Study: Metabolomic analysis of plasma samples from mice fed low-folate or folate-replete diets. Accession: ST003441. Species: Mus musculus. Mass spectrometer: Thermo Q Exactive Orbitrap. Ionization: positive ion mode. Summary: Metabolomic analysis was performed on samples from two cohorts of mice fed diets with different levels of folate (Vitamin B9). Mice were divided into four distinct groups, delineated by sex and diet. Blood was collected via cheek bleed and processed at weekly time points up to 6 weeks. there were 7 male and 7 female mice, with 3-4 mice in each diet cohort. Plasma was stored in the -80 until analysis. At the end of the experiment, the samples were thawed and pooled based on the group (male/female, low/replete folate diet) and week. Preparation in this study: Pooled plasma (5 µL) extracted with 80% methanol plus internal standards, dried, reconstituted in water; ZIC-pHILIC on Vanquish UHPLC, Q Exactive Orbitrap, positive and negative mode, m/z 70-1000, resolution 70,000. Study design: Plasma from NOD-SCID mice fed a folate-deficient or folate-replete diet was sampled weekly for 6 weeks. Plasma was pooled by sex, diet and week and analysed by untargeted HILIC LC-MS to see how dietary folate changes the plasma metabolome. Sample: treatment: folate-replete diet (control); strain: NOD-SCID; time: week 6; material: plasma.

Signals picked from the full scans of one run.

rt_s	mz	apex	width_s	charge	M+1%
80	135.109	8.7e4	18	-	-
82	135.107	1.9e5	14	-	-
82	212.081	9.9e4	10	-	-
87	135.096	1.8e5	22	-	-
88	112.087	9.0e5	20	-	-
88	103.087	4.0e5	7	-	-
89	212.013	1.4e5	16	-	-
90	84.283	6.5e5	5	-	-
90	625.518	3.2e5	6	-	-
90	212.087	3.1e5	77	-	-
92	599.503	8.3e5	9	1	39
92	876.557	6.3e5	7	-	-
92	575.504	3.3e5	11	-	-
92	574.482	3.1e5	8	-	-
92	100.265	2.6e5	7	-	-
92	98.373	2.6e5	6	-	-
92	601.518	2.2e5	7	-	-
92	836.544	2.2e5	8	-	-
93	84.620	8.0e5	5	-	-
93	430.380	5.1e5	19	-	-
93	748.525	5.0e5	12	-	-
93	643.468	3.8e5	9	-	-
93	731.031	2.3e5	7	-	-
93	98.485	1.6e5	5	-	-
94	723.541	7.0e5	7	2	90
94	792.551	4.2e5	15	-	-
94	878.568	4.2e5	6	-	-
94	654.331	4.0e5	9	-	-
94	672.488	3.8e5	7	2	114
94	790.537	2.6e5	12	-	-
94	90.289	2.0e5	5	-	-
94	84.731	1.9e5	7	-	-
94	585.927	1.7e5	6	-	-
95	764.520	8.8e5	20	1	57
95	740.521	6.5e5	15	1	49
95	752.559	5.4e5	13	-	-
95	766.535	5.4e5	13	1	45
95	674.285	5.2e5	8	-	-
95	371.101	4.6e5	10	-	-
95	462.353	4.1e5	9	-	-
95	684.200	3.1e5	6	-	-
95	614.446	3.0e5	8	-	-
95	716.521	2.9e5	8	-	-
95	859.530	2.8e5	8	-	-
95	92.620	2.3e5	10	-	-
95	676.302	2.3e5	7	-	-
96	89.842	1.1e6	7	-	-
96	854.566	1.1e6	14	1	49
96	792.587	1.0e6	17	-	-
96	87.061	7.9e5	15	-	-
96	828.551	7.5e5	13	-	-
96	856.579	7.5e5	9	-	-
96	759.499	7.3e5	17	-	-
96	89.728	7.2e5	14	-	-
96	491.374	6.4e5	12	2	73
96	731.539	5.5e5	10	-	-
96	778.535	5.4e5	10	-	-
96	666.502	5.3e5	12	-	-
96	84.060	5.0e5	14	-	-
96	86.727	4.9e5	9	-	-
96	860.612	4.8e5	15	-	-
96	92.508	4.6e5	9	-	-
96	554.462	4.0e5	10	-	-
96	791.575	3.7e5	10	-	-
96	794.565	3.7e5	7	1	46
96	510.437	3.5e5	8	-	-
96	964.712	3.3e5	7	-	-
96	686.539	2.9e5	5	-	-
96	201.641	2.4e5	6	-	-
96	575.466	1.9e5	8	-	-
97	798.597	9.3e5	16	1	34
97	820.583	9.0e5	17	1	56
97	746.567	8.3e5	25	-	-
97	87.397	7.8e5	3	-	-
97	223.063	6.0e5	7	-	-
97	818.604	5.3e5	16	-	-
97	89.953	5.1e5	12	-	-
97	92.844	5.1e5	10	-	-
97	226.180	3.6e5	7	-	-
99	92.732	1.1e6	17	-	-
99	399.250	9.6e5	12	-	-
99	769.591	7.1e5	22	-	-
99	90.290	4.6e5	14	-	-
99	729.588	3.0e5	8	-	-
100	90.177	1.0e6	13	-	-
100	768.551	9.0e5	23	1	57
100	766.572	8.2e5	17	1	40
100	793.591	5.9e5	16	-	-
100	312.326	5.3e5	18	-	-
100	87.622	4.8e5	12	-	-
100	527.996	4.4e5	9	-	-
100	297.082	4.4e5	9	-	-
100	759.122	4.1e5	17	-	-
100	642.514	3.8e5	7	-	-
100	84.172	2.3e5	12	-	-
101	265.252	1.1e6	11	-	-
101	87.398	9.5e5	32	-	-
101	730.536	8.2e5	14	-	-
101	421.317	7.6e5	10	-	-
101	797.586	7.0e5	14	-	-
